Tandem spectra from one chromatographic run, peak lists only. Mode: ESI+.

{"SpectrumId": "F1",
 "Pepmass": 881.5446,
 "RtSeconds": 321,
 "peaks": [[159.116,11],[189.164,12],[213.166,11],[215.180,13],[245.155,25],[247.172,11],[319.244,22],[321.262,11],[337.253,37],[339.269,46],[353.249,11],[355.264,1000],[356.268,236],[357.279,505],[358.284,140],[359.288,27],[373.275,680],[374.278,165],[375.284,47],[391.285,36],[431.278,20],[783.582,15]]}

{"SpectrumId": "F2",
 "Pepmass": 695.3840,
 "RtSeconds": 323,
 "peaks": [[129.055,71],[229.195,56],[241.194,52],[245.152,64],[335.028,58],[337.256,58],[349.202,60],[355.263,1000],[356.271,277],[377.042,54],[407.082,57],[481.088,218],[482.089,64],[482.242,56],[482.733,57],[491.239,137],[500.247,212],[500.749,229],[502.246,49],[523.091,98],[668.870,50],[695.376,87]]}

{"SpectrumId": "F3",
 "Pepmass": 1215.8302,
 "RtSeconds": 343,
 "peaks": [[805.531,13],[821.525,19],[822.528,12],[823.539,1000],[824.543,509],[825.545,149],[826.548,33],[827.537,20],[1215.825,20]]}

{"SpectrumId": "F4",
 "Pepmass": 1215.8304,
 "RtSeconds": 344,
 "peaks": [[435.246,41],[436.255,13],[447.243,12],[465.257,14],[819.510,160],[820.512,157],[821.523,1000],[822.527,498],[823.538,678],[824.544,309],[825.541,126],[826.533,30],[827.540,22],[828.553,10],[1213.807,11]]}

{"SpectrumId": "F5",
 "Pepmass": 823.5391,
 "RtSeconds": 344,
 "peaks": [[373.276,105],[413.269,293],[429.238,332],[430.243,217],[431.248,292],[435.249,625],[436.248,97],[447.243,159],[449.258,92],[465.251,277],[466.255,112],[624.372,203],[624.875,185],[625.375,157],[626.390,70],[632.353,101],[805.524,197],[806.522,90],[819.516,92],[820.510,196],[821.523,1000],[823.539,580]]}

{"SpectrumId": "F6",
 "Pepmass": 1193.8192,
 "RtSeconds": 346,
 "peaks": [[413.267,1000],[414.270,261],[415.274,41],[431.278,38],[803.543,126],[804.544,68],[805.546,23]]}

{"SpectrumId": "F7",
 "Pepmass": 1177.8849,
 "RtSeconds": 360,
 "peaks": [[175.149,11],[181.122,11],[247.172,13],[339.273,39],[357.279,1000],[358.283,277],[359.288,49],[375.289,124],[376.292,17],[393.309,12],[785.586,13],[786.588,14]]}

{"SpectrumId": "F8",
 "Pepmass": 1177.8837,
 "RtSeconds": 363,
 "peaks": [[339.269,63],[340.273,17],[357.280,1000],[358.283,292],[359.286,38],[375.290,218],[376.294,58],[393.301,27],[767.582,38],[768.585,21],[785.592,205],[786.595,113],[787.599,30]]}

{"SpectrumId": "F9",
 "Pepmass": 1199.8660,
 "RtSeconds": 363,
 "peaks": [[357.280,15],[415.283,1000],[416.286,264],[417.290,41],[433.293,122],[434.297,32],[608.421,16],[608.922,13],[807.574,192],[808.577,105],[809.581,28]]}

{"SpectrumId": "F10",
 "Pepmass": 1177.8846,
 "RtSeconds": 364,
 "peaks": [[189.164,13],[195.138,25],[215.180,22],[229.195,15],[243.211,23],[321.258,24],[339.269,164],[340.272,43],[357.280,1000],[357.817,21],[358.038,14],[358.283,627],[359.286,79],[375.290,393],[376.293,102],[377.296,14],[393.300,41],[767.582,56],[768.585,32],[785.592,231],[786.596,142],[787.599,38]]}

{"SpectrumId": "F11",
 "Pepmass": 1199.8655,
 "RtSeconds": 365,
 "peaks": [[357.280,17],[413.267,41],[414.271,11],[415.283,1000],[416.287,259],[417.290,41],[433.293,125],[434.297,31],[608.420,14],[608.922,12],[807.575,192],[808.578,102],[809.581,28]]}

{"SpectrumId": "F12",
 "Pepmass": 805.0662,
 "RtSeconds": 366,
 "peaks": [[339.268,18],[355.266,14],[357.280,305],[358.283,84],[375.289,16],[410.326,15],[411.267,28],[411.767,14],[412.273,13],[413.267,762],[414.271,207],[415.283,1000],[416.286,191],[417.288,23],[431.248,14],[433.293,132],[434.297,24],[447.244,15],[449.260,13],[608.419,42],[608.922,30],[609.422,16]]}

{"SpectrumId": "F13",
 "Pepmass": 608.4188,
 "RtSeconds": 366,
 "peaks": [[215.180,43],[339.272,54],[355.263,54],[357.280,1000],[358.283,271],[359.286,39],[401.254,37],[402.260,58],[410.258,113],[410.759,46],[411.265,83],[413.237,58],[429.231,236],[430.234,69],[431.247,223],[432.253,73],[447.243,313],[448.246,95],[449.258,287],[450.262,85],[465.251,53],[467.271,93]]}

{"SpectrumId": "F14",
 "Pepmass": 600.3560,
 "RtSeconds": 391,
 "peaks": [[497.362,26],[498.364,23],[559.332,241],[560.340,99],[561.348,24],[577.343,1000],[578.343,317],[579.352,80],[585.324,20],[595.351,241],[596.347,130],[597.361,32]]}

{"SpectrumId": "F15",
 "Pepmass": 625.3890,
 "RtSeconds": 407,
 "peaks": [[289.943,12],[331.955,16],[351.959,10],[373.969,11],[393.974,29],[413.976,20],[415.974,14],[455.988,26],[475.994,25],[477.993,49],[540.007,133],[541.009,28],[558.016,36],[559.023,13],[622.029,1000],[623.032,265],[625.395,63]]}

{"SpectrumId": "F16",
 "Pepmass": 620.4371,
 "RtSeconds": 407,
 "peaks": [[267.944,58],[287.948,42],[289.943,58],[309.954,63],[331.960,113],[351.963,109],[352.941,47],[373.966,44],[393.971,184],[395.962,44],[413.980,163],[415.974,142],[455.988,200],[456.996,41],[457.986,84],[475.995,185],[477.991,373],[478.991,68],[540.006,1000],[541.008,90],[558.017,352],[559.021,51]]}

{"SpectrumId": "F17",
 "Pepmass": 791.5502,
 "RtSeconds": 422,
 "peaks": [[359.297,37],[397.244,68],[398.242,41],[415.170,38],[415.253,653],[416.258,78],[417.258,48],[433.265,717],[434.265,198],[435.256,34],[451.273,1000],[452.278,248],[453.274,69],[455.266,37],[469.290,40],[576.385,39],[585.392,35],[585.894,32],[791.549,614]]}

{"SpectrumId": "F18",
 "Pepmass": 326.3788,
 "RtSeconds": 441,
 "peaks": [[186.223,172],[326.379,1000]]}

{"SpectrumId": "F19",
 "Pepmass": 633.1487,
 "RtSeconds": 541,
 "peaks": [[184.892,33],[223.069,55],[224.063,19],[225.058,71],[281.051,21],[283.264,60],[285.014,20],[286.012,31],[287.003,30],[299.066,64],[301.065,23],[355.069,80],[356.071,53],[357.073,120],[358.068,28],[359.026,29],[360.030,27],[373.106,33],[630.405,28],[631.578,34],[633.149,1000]]}

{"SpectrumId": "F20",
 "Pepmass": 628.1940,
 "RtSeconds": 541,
 "peaks": [[73.047,83],[149.044,56],[167.056,95],[207.036,70],[223.064,391],[224.063,101],[225.046,118],[266.998,97],[281.051,167],[285.009,250],[286.010,81],[297.079,50],[299.062,382],[300.065,82],[341.022,118],[342.015,56],[355.071,1000],[356.072,230],[357.069,161],[359.027,132],[371.101,165],[372.103,130]]}

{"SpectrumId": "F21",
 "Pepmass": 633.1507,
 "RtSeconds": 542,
 "peaks": [[149.044,24],[223.064,65],[224.063,31],[225.059,58],[226.047,23],[227.040,19],[266.998,19],[282.052,18],[285.010,53],[287.007,45],[299.064,54],[300.064,27],[301.061,50],[355.069,98],[356.070,52],[357.069,134],[358.066,43],[360.027,17],[361.024,24],[373.097,19],[431.086,33],[633.150,1000]]}

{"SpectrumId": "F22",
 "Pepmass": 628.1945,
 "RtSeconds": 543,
 "peaks": [[73.048,76],[149.046,63],[207.034,96],[223.065,546],[224.064,86],[225.044,260],[266.998,183],[281.051,167],[285.011,324],[286.009,102],[297.084,65],[299.062,374],[300.060,56],[341.017,82],[355.070,1000],[356.069,298],[357.069,191],[359.030,194],[360.030,89],[371.101,166],[372.102,73],[429.090,85]]}

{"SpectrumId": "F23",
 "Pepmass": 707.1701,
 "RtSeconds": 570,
 "peaks": [[184.075,72],[223.064,29],[224.063,22],[225.061,20],[285.007,17],[286.013,20],[287.010,23],[299.068,35],[300.062,31],[301.061,39],[343.021,21],[355.072,77],[356.073,30],[357.069,88],[358.073,28],[359.029,39],[360.028,25],[361.027,34],[371.100,23],[373.097,33],[431.086,23],[707.169,1000]]}

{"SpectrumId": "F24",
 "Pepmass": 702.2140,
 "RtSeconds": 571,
 "peaks": [[149.046,106],[184.074,319],[223.064,450],[224.065,103],[225.044,162],[267.001,142],[281.052,190],[285.012,232],[297.084,157],[299.062,420],[300.067,115],[341.020,199],[355.071,1000],[356.071,399],[357.069,256],[359.029,319],[360.031,116],[371.103,324],[372.099,103],[373.097,139],[429.088,218],[430.086,95]]}

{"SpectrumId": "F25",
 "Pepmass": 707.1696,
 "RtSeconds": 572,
 "peaks": [[184.075,17],[223.065,21],[225.055,19],[281.052,25],[285.013,18],[287.007,16],[299.062,26],[300.067,13],[301.062,28],[341.019,14],[343.020,19],[355.071,65],[356.072,38],[357.070,92],[358.071,23],[359.029,36],[360.029,23],[361.028,25],[373.098,25],[431.090,29],[447.120,14],[707.169,1000]]}

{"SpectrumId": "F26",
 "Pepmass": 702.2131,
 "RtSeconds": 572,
 "peaks": [[73.048,115],[149.046,121],[167.056,124],[184.076,168],[223.066,485],[224.064,108],[225.047,111],[267.001,125],[281.053,215],[285.009,302],[299.062,369],[300.061,145],[341.016,237],[342.020,105],[355.071,1000],[356.072,462],[357.069,292],[359.032,358],[360.034,110],[371.100,314],[429.089,312],[445.120,122]]}

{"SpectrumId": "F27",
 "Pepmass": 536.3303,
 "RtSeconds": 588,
 "peaks": [[80.948,50],[82.946,56],[253.044,202],[271.049,53],[281.296,219],[282.280,1000],[283.283,158],[299.307,135],[300.312,46],[309.106,512],[310.108,60],[336.804,51],[365.167,650],[366.169,113],[408.789,52],[421.231,140],[422.233,56],[499.273,212],[533.381,73]]}

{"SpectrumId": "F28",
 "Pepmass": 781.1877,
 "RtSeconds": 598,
 "peaks": [[223.064,57],[224.063,44],[225.049,28],[281.048,27],[285.011,47],[299.063,69],[300.068,44],[301.058,34],[342.022,36],[343.017,33],[355.070,131],[356.070,134],[357.069,152],[358.068,36],[359.029,59],[360.029,46],[361.028,40],[371.099,45],[372.102,38],[373.102,53],[431.085,38],[781.185,1000]]}

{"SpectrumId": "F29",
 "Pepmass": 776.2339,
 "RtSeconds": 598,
 "peaks": [[223.063,316],[225.045,110],[266.997,144],[281.052,151],[285.010,263],[297.082,119],[299.062,422],[300.064,81],[301.058,76],[341.018,142],[355.070,1000],[356.070,395],[357.068,224],[359.030,298],[360.029,86],[361.030,68],[371.102,356],[372.105,168],[373.093,89],[429.089,211],[430.090,118],[445.120,72]]}

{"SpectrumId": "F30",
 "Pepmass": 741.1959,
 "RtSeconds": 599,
 "peaks": [[147.066,199],[149.045,450],[167.056,334],[221.084,180],[225.043,282],[239.095,263],[281.051,592],[282.051,202],[285.010,126],[299.062,1000],[300.062,315],[301.060,202],[341.019,358],[344.977,207],[355.070,242],[359.031,621],[360.028,267],[361.026,131],[415.036,361],[416.036,129],[417.039,143],[429.086,132]]}

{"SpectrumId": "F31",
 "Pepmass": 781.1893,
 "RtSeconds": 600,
 "peaks": [[167.055,25],[223.064,67],[225.060,50],[281.054,40],[282.048,35],[299.062,102],[300.066,54],[301.063,47],[355.069,182],[356.070,146],[357.071,153],[358.069,55],[359.028,72],[360.032,57],[361.035,36],[371.102,62],[372.099,52],[373.104,65],[429.083,50],[430.092,51],[431.087,60],[781.188,1000]]}

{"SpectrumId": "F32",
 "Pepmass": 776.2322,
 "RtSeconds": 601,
 "peaks": [[73.048,90],[223.065,385],[224.067,91],[225.043,98],[281.053,160],[285.012,202],[297.084,130],[299.060,328],[300.062,118],[341.019,149],[355.070,1000],[356.070,363],[357.067,216],[359.031,346],[360.030,136],[371.101,316],[372.104,99],[373.093,112],[415.031,117],[429.087,273],[430.087,120],[445.115,118]]}

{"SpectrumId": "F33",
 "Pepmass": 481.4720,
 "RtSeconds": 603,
 "peaks": [[184.886,60],[198.185,81],[225.231,141],[226.217,1000],[227.221,144],[243.243,198],[254.251,135],[281.294,150],[282.278,957],[283.280,215],[299.301,103],[300.316,47],[310.309,190],[327.338,70]]}

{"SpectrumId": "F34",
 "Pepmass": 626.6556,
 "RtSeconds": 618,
 "peaks": [[190.902,40],[245.940,39],[352.962,42],[355.072,77],[394.979,38],[416.979,44],[477.990,65],[478.997,62],[479.991,39],[540.007,77],[541.012,162],[542.014,88],[559.007,48],[560.031,47],[622.037,50],[623.030,1000],[624.035,602],[624.422,36],[624.762,44],[625.042,89]]}

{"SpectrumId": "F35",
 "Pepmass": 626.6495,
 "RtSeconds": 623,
 "peaks": [[125.992,68],[190.901,92],[223.064,94],[299.068,60],[355.071,131],[414.996,76],[477.991,90],[478.990,66],[521.016,52],[541.008,176],[542.008,86],[559.026,88],[622.934,62],[623.034,1000],[624.032,692],[625.033,115]]}

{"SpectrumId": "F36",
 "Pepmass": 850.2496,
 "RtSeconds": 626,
 "peaks": [[223.063,227],[225.042,72],[267.001,101],[281.052,172],[285.011,183],[297.082,101],[299.063,283],[300.062,82],[341.017,142],[355.070,1000],[356.072,354],[357.069,183],[358.070,69],[359.029,283],[360.031,87],[371.103,319],[372.102,123],[373.098,100],[429.089,213],[430.087,116],[431.087,84],[445.120,108]]}

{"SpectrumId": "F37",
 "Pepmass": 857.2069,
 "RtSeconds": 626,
 "peaks": [[149.045,25],[190.900,44],[223.064,43],[282.049,29],[299.062,34],[301.061,40],[302.062,26],[343.014,34],[355.071,123],[356.073,84],[357.068,147],[358.065,60],[359.064,36],[360.027,31],[361.030,56],[371.106,29],[373.099,68],[374.092,31],[431.087,46],[447.115,33],[855.205,1000],[857.205,717]]}

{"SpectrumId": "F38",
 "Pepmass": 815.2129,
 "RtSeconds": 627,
 "peaks": [[149.045,131],[167.057,117],[207.032,78],[221.082,219],[225.043,210],[239.096,416],[267.000,141],[281.052,316],[282.053,88],[285.008,163],[299.064,378],[300.063,145],[301.058,86],[341.022,86],[355.071,1000],[356.070,352],[357.069,145],[359.028,208],[360.031,106],[415.035,133],[416.031,75],[429.089,158]]}

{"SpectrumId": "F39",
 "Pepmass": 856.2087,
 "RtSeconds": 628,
 "peaks": [[73.048,96],[190.904,198],[223.064,78],[285.013,79],[299.059,100],[302.059,76],[343.006,93],[353.266,73],[355.073,447],[356.072,168],[357.068,316],[358.073,152],[359.028,161],[359.073,66],[361.023,89],[362.042,74],[371.092,100],[373.094,110],[431.091,91],[432.084,101],[448.122,65],[856.208,1000]]}

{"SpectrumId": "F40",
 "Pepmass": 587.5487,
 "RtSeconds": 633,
 "peaks": [[558.022,61],[587.549,1000]]}

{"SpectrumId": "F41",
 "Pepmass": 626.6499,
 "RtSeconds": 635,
 "peaks": [[190.901,73],[212.916,54],[223.064,103],[290.927,75],[355.073,51],[356.067,62],[394.977,57],[413.972,82],[414.985,53],[457.000,45],[457.189,122],[461.231,48],[477.996,49],[513.259,136],[541.016,164],[542.011,55],[560.021,49],[622.038,55],[623.031,1000],[624.032,786],[625.040,116]]}

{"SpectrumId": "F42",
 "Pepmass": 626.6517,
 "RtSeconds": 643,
 "peaks": [[190.905,113],[208.910,57],[283.262,54],[355.074,94],[359.023,54],[456.976,84],[478.990,65],[540.000,51],[541.008,140],[559.022,66],[623.032,1000],[624.037,455],[625.038,121]]}

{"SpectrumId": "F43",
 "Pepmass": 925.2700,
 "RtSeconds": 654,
 "peaks": [[223.064,198],[267.000,85],[281.054,180],[285.012,114],[297.082,100],[299.065,279],[300.063,93],[341.018,151],[355.071,1000],[356.071,360],[357.067,144],[359.029,316],[360.030,90],[371.102,556],[372.102,158],[373.096,172],[429.090,345],[430.089,198],[431.089,92],[445.120,210],[446.119,113],[922.010,90]]}

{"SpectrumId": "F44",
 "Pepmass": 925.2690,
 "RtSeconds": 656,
 "peaks": [[223.065,223],[225.041,59],[239.095,99],[281.052,129],[285.010,166],[297.083,66],[299.062,312],[341.018,181],[355.071,1000],[356.070,402],[357.072,257],[359.027,281],[360.030,81],[371.102,350],[372.102,146],[373.094,114],[429.091,402],[430.094,120],[445.125,152],[446.122,89],[922.014,141],[923.011,60]]}

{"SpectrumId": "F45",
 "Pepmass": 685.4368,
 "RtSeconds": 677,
 "peaks": [[685.437,1000]]}

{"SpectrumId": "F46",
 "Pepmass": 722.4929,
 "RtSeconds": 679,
 "peaks": [[495.267,115],[496.277,28],[551.328,48],[552.331,23],[607.394,43],[608.409,23],[663.444,33],[685.437,1000],[686.435,322],[687.456,22],[703.454,20]]}

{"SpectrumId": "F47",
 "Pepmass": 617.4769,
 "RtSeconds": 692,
 "peaks": [[190.901,26],[331.952,28],[351.961,30],[393.974,41],[415.976,24],[455.988,25],[457.984,26],[475.997,24],[477.986,37],[540.008,140],[558.014,31],[559.519,1000],[560.524,305],[561.515,31],[615.591,81]]}

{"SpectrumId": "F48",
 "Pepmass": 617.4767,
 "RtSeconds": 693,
 "peaks": [[331.952,60],[353.963,30],[393.975,29],[413.980,39],[415.972,32],[475.992,52],[477.989,53],[540.011,180],[558.019,38],[559.517,1000],[560.522,385],[561.516,68],[615.585,154]]}

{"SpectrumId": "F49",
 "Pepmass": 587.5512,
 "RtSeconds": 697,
 "peaks": [[216.924,76],[587.549,1000]]}

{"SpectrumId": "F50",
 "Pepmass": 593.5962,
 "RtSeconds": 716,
 "peaks": [[132.988,43],[309.329,273],[310.311,1000],[311.310,117],[312.314,44],[327.336,324],[328.343,74],[343.169,45],[371.168,71],[591.381,97],[591.441,77],[593.596,82]]}

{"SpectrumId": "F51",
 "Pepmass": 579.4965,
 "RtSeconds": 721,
 "peaks": [[80.950,53],[216.923,110],[226.950,52],[576.422,64],[579.500,1000]]}

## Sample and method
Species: Acinonyx jubatus
Mass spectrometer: maXis
Run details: treatment: Special Beef diet; health: healthy; material: feces
Title: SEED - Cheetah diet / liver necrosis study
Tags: cheetah, liver, diet, food, fecal
MassIVE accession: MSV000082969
